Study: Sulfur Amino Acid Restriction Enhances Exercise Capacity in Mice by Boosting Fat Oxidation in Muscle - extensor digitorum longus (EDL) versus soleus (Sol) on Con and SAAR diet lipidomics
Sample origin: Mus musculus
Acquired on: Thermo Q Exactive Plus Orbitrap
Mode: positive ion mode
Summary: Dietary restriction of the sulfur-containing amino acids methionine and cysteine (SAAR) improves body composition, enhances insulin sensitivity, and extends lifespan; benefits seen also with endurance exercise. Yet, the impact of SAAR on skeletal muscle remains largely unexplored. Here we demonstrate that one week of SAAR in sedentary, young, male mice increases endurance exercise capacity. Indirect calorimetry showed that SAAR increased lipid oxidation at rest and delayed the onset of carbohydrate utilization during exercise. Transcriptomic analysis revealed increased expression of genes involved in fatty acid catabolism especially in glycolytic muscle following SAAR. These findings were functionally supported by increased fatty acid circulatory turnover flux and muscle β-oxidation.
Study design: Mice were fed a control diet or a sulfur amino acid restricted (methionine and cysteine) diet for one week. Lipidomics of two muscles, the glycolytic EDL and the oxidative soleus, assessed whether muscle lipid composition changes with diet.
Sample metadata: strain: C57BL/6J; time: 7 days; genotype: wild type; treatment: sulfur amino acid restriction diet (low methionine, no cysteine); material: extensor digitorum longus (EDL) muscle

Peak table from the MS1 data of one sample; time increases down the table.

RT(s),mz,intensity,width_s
986,777.467,3.4e5,8
986,732.590,2.6e5,8
988,490.389,6.4e5,139
988,521.529,6.0e5,21
988,782.650,4.8e5,11
988,538.556,4.1e5,25
989,759.672,1.4e6,59
989,596.598,7.1e5,11
989,627.452,6.7e5,8
989,564.499,6.3e5,10
989,702.648,5.7e5,118
989,529.354,4.3e5,13
989,790.704,3.7e5,63
989,648.630,3.2e5,10
989,436.342,2.6e5,116
989,634.577,2.3e5,14
990,385.273,5.3e5,11
990,841.715,3.8e5,11
990,572.448,2.7e5,31
990,587.457,2.6e5,7
990,264.268,2.2e5,8
990,866.648,2.1e5,6
992,646.613,1.9e6,10
992,792.629,1.2e6,11
992,537.535,7.7e5,144
992,628.602,5.3e5,10
992,666.640,3.6e5,14
993,720.650,1.1e6,11
993,666.603,6.9e5,14
993,758.606,5.1e5,10
993,621.545,3.9e5,10
993,927.797,2.2e5,7
993,791.707,2.1e5,77
995,807.475,1.8e6,11
995,730.352,1.2e6,11
995,764.639,1.1e6,15
995,691.527,8.0e5,10
995,768.651,4.2e5,8
995,808.666,2.8e5,14
995,714.603,2.8e5,6
995,710.714,2.1e5,11
996,680.703,1.9e6,10
996,643.527,1.4e6,13
996,694.719,1.1e6,10
996,603.535,1.0e6,11
996,666.687,8.6e5,14
996,600.557,6.2e5,11
996,848.697,3.7e5,15
996,708.613,3.4e5,22
996,608.598,3.1e5,11
996,360.323,2.8e5,115
996,918.740,2.7e5,29
996,668.562,2.6e5,8
996,784.677,2.6e5,38
996,565.519,2.2e5,15
997,341.305,7.1e5,11
997,702.568,5.4e5,10
997,722.630,4.2e5,11
997,657.507,2.1e5,7
999,947.912,1.3e6,13
999,667.527,1.2e6,10
999,744.650,7.2e5,8
999,734.629,4.6e5,21
999,690.604,4.2e5,7
999,645.546,4.0e5,8
999,692.704,3.1e5,11
999,938.767,2.7e5,24
999,680.583,2.1e5,8
1000,712.587,8.6e5,10
1000,644.562,6.7e5,11
1000,595.650,4.3e5,10
1000,736.752,2.1e5,11
1000,964.782,2.1e5,36
1002,844.679,1.9e6,11
1002,790.655,1.2e6,13
1002,834.601,9.0e5,6
1002,794.686,8.7e5,10
1002,848.668,3.6e5,31
1002,567.477,2.8e5,8
1002,581.634,2.5e5,8
1002,779.593,2.3e5,22
1003,719.516,7.9e5,10
1003,896.689,7.9e5,8
1003,809.585,7.5e5,10
1003,820.637,6.1e5,11
1003,910.705,4.6e5,8
1003,984.906,3.7e5,13
1003,926.700,3.0e5,7
1003,462.430,2.9e5,8
1003,772.274,2.9e5,8
1003,776.785,2.4e5,13
1004,830.707,1.3e6,8
1004,806.621,8.5e5,11
1004,870.695,8.1e5,22
1004,626.572,5.7e5,11
1004,894.739,3.3e5,24
1004,734.811,3.0e5,55
1004,882.673,2.8e5,8
1004,853.693,2.6e5,8
1004,836.632,2.6e5,10
1006,688.588,1.8e6,8
1006,634.614,4.0e5,14
1007,829.715,8.8e5,11
1007,962.323,2.5e5,7
1007,971.286,2.4e5,7
1007,934.735,2.1e5,25
1009,468.112,6.0e5,11
1009,842.708,5.4e5,8
1009,748.645,5.1e5,11
1009,784.314,4.8e5,11
1009,760.646,3.9e5,10
1009,642.509,3.1e5,11
1009,864.690,2.4e5,10
1010,479.281,1.9e6,17
1010,824.698,4.1e5,14
1010,689.202,3.8e5,10
1010,730.267,3.1e5,10
1010,802.632,2.1e5,8
1011,740.640,5.9e5,11
1011,529.462,4.9e5,8
1011,874.713,4.5e5,17
1011,828.650,2.9e5,14
1011,540.535,2.5e5,29
1011,610.613,2.0e5,36
1013,664.588,1.7e6,15
1013,714.686,7.3e5,14
1013,706.743,6.5e5,10
1013,798.781,3.3e5,14
1013,776.822,2.3e5,10
1014,814.714,9.0e5,10
1014,920.755,6.3e5,25
1014,784.764,5.6e5,13
1014,836.696,3.5e5,10
1014,960.750,3.3e5,21
1014,739.413,2.9e5,13
1014,944.755,2.8e5,29
1014,814.776,2.6e5,88
1014,698.666,2.6e5,10
1014,555.535,2.3e5,7
1014,789.622,2.2e5,10
1016,604.603,1.4e6,10
1016,341.305,7.3e5,14
1016,255.210,5.7e5,15
1016,871.698,4.7e5,22
1016,784.665,4.7e5,11
1016,644.596,4.3e5,7
1016,709.717,3.1e5,8
1016,656.526,2.1e5,15
1017,619.527,9.9e5,11
1017,696.650,6.1e5,13
1017,642.604,3.6e5,11
1017,597.546,3.0e5,10
1018,313.273,1.4e6,15
1018,850.713,1.2e6,14
1018,670.611,7.4e5,10
1018,690.567,4.4e5,14
1018,721.718,4.2e5,11
1018,980.745,3.4e5,14
1018,666.567,3.3e5,17
1018,749.750,2.6e5,7
1018,698.630,2.3e5,8
1020,766.656,1.2e6,13
1020,684.612,5.8e5,106
1020,735.734,5.3e5,10
1020,826.713,4.3e5,11
1020,747.734,3.8e5,8
1020,475.415,2.6e5,8
1021,535.545,6.2e5,18
1021,552.572,4.8e5,17
1021,858.695,4.1e5,11
1021,596.562,2.9e5,11
1023,900.729,8.8e5,17
1023,581.551,5.0e5,10
1023,774.661,3.9e5,8
1023,786.660,3.2e5,8
1024,763.469,5.1e5,11
1024,645.543,4.7e5,10
1024,722.665,2.5e5,10
1024,339.289,2.2e5,13
1025,946.771,5.5e5,25
1025,605.551,5.4e5,11
1025,682.599,4.0e5,8
1025,905.761,3.9e5,32
1025,958.807,3.7e5,27
1027,980.278,1.7e6,8
1027,792.671,1.1e6,11
1027,710.629,7.6e5,10
1027,690.603,3.9e5,10
1027,614.494,3.6e5,10
1027,881.684,3.4e5,14
1027,856.724,3.2e5,8
1027,738.662,3.1e5,8
1027,843.731,2.7e5,10
1028,724.645,1.1e6,10
1028,501.430,1.1e6,10
1028,670.577,7.8e5,8
1028,549.561,6.1e5,21
1028,659.523,3.0e5,8
1028,592.509,3.0e5,18
1028,624.629,2.6e5,13
